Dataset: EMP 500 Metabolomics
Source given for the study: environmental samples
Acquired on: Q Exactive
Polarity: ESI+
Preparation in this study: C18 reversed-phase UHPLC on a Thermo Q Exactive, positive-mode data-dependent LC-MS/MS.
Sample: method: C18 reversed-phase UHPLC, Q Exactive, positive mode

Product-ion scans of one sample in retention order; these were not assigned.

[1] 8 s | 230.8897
+++ (over 20%)	84.9598 / 102.9698 / 192.9106 / 206.8918 / 210.9221 / 212.0926
++ (5 to 20%)	98.0603 / 128.9510 / 135.9462 / 174.9010 / 184.0978 / 188.9250 / 202.1079

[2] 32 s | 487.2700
+++ (over 20%)	73.0287 / 89.0596 / 133.0865
++ (5 to 20%)	81.9222

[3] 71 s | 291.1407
+++ (over 20%)	259.1148 / 267.8816 / 291.1403
++ (5 to 20%)	248.8999
+ (up to 5%)	84.9597 / 151.0976 / 235.8706 / 268.8876

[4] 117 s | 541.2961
+++ (over 20%)	89.0595 / 481.2621 / 482.2644
++ (5 to 20%)	133.0861 / 483.2711 / 523.2730
+ (up to 5%)	87.0443 / 177.1123 / 218.9341 / 281.0016 / 521.2428

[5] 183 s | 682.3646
+++ (over 20%)	89.0597 / 207.0652
++ (5 to 20%)	133.0858 / 163.0388 / 208.0686
+ (up to 5%)	87.0441 / 177.1117 / 251.0914

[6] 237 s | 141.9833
+++ (over 20%)	79.0181 / 88.0232
++ (5 to 20%)	56.9653 / 70.0128 / 113.9637
+ (up to 5%)	56.9427 / 58.0655 / 72.9374 / 90.9477 / 97.0285 / 101.0708 / 118.9675 / 131.9744

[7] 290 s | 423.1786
+++ (over 20%)	62.9822 / 80.9481 / 351.1592 / 423.1790
++ (5 to 20%)	77.9690 / 89.0597 / 182.9701
+ (up to 5%)	94.1166 / 110.9487

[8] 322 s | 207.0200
+++ (over 20%)	80.9479 / 115.9640 / 124.0869 / 133.9746 / 148.0869 / 165.1135 / 166.0974
++ (5 to 20%)	83.0607 / 84.9600 / 149.0714 / 156.9912 / 165.9918 / 184.0015 / 190.0972
+ (up to 5%)	73.0288 / 84.0448 / 102.9706 / 107.0604 / 116.0534 / 116.9725 / 125.0716 / 143.9970 / 147.0918 / 164.1193

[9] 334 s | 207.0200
+++ (over 20%)	80.9480 / 115.9641 / 124.0869 / 133.9748 / 148.0869 / 165.1136 / 166.0978
++ (5 to 20%)	83.0604 / 156.9904 / 165.9911 / 184.0016 / 190.0971
+ (up to 5%)	59.0609 / 73.0652 / 84.0446 / 84.9599 / 87.0443 / 107.0604 / 116.9722 / 125.0708 / 143.9968 / 149.0713

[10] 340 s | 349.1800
+++ (over 20%)	349.1830
++ (5 to 20%)	80.9481 / 82.9450
+ (up to 5%)	73.0288 / 140.9038

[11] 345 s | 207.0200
+++ (over 20%)	80.9480 / 83.0606 / 115.9641 / 124.0869 / 148.0869 / 165.1137 / 166.0975
++ (5 to 20%)	133.9746 / 184.0018 / 190.0972
+ (up to 5%)	73.0652 / 84.0445 / 107.0605 / 116.9722 / 125.0709 / 147.0917 / 149.0704 / 165.9917 / 167.0815

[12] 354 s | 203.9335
+++ (over 20%)	162.0430 / 162.9071
++ (5 to 20%)	121.0165 / 139.0267 / 162.1028 / 186.1026 / 187.0992
+ (up to 5%)	79.0662 / 83.9200 / 84.0446 / 112.0518 / 122.0714 / 161.1076 / 163.0864 / 176.0836

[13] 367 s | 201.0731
+++ (over 20%)	201.0734
++ (5 to 20%)	128.1433

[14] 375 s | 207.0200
+++ (over 20%)	115.9640 / 124.0868 / 165.1135
++ (5 to 20%)	83.0605 / 133.9745 / 148.0867 / 166.0977
+ (up to 5%)	84.9598 / 149.0711 / 165.0771

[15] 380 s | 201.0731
+++ (over 20%)	128.1433 / 201.0735
++ (5 to 20%)	132.9672 / 161.8901
+ (up to 5%)	132.9123

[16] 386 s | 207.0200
+++ (over 20%)	115.9640 / 165.1136
++ (5 to 20%)	83.0605 / 84.9596 / 124.0870 / 133.9745 / 148.0870 / 149.0706 / 166.0975 / 184.0019
+ (up to 5%)	73.0650 / 143.9969 / 156.9905 / 165.0770

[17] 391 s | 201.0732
+++ (over 20%)	201.0739
++ (5 to 20%)	128.1434 / 178.9599

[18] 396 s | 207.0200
+++ (over 20%)	115.9640 / 165.1136
++ (5 to 20%)	73.0651 / 83.0606 / 84.9597 / 124.0870 / 133.9747 / 148.0870 / 149.0708 / 166.0976
+ (up to 5%)	165.0771 / 184.0012 / 190.0981

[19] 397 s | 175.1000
+++ (over 20%)	87.0441 / 133.9300 / 151.9407
++ (5 to 20%)	134.0714 / 175.0983
+ (up to 5%)	59.0496 / 60.0447 / 92.9041 / 103.0497 / 116.9719 / 133.0755 / 169.9509

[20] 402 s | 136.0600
+++ (over 20%)	136.0619
+ (up to 5%)	54.0341 / 94.0652 / 95.0124 / 108.0811 / 109.0761 / 110.0604

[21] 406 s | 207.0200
+++ (over 20%)	115.9641 / 124.0869 / 165.1135
++ (5 to 20%)	83.0605 / 84.9598 / 133.9748 / 148.0867 / 149.0711 / 166.0977 / 184.0012
+ (up to 5%)	73.0651 / 84.0445 / 143.9971 / 165.0771

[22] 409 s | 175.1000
+++ (over 20%)	87.0441 / 133.9301 / 151.9404
++ (5 to 20%)	92.8996 / 92.9046 / 116.9720 / 134.0710 / 175.0992
+ (up to 5%)	59.0497 / 132.0817 / 137.9231 / 148.0866 / 152.9437 / 169.9514

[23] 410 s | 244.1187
+++ (over 20%)	162.0668 / 244.1214
++ (5 to 20%)	69.0292 / 107.0602 / 109.9636 / 118.9674 / 226.0806

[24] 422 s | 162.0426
+++ (over 20%)	121.0161 / 139.0266 / 162.0427
++ (5 to 20%)	90.9766 / 122.0709 / 122.0835
+ (up to 5%)	98.0001 / 121.0756 / 121.9995 / 135.0911

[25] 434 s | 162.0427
+++ (over 20%)	90.9766 / 121.0162 / 139.0266 / 162.0428
++ (5 to 20%)	121.0759 / 122.0712 / 122.0835
+ (up to 5%)	97.8792 / 98.0006 / 121.9998 / 135.0915 / 140.0814

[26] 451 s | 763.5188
+++ (over 20%)	59.0608 / 101.0709
++ (5 to 20%)	60.0448

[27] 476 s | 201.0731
+++ (over 20%)	201.0731
++ (5 to 20%)	90.9766
+ (up to 5%)	50.9728 / 52.9460 / 91.9804 / 99.8604 / 101.0600 / 128.1438 / 137.0512 / 149.8324 / 160.0874

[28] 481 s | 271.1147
+++ (over 20%)	271.1148
++ (5 to 20%)	135.0029
+ (up to 5%)	90.9764 / 162.9981 / 184.8885 / 188.9814 / 230.1402

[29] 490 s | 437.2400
+++ (over 20%)	437.2361
++ (5 to 20%)	80.9481 / 90.9765 / 184.8894
+ (up to 5%)	64.9778 / 73.9427 / 80.1124 / 82.9450 / 96.9217 / 97.9050 / 107.9664 / 119.1609 / 158.9650 / 180.9705 / 216.9231 / 232.8966 / 242.8472 / 325.9993

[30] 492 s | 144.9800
+++ (over 20%)	121.9661
++ (5 to 20%)	59.0608 / 62.9294 / 103.9555
+ (up to 5%)	144.9821
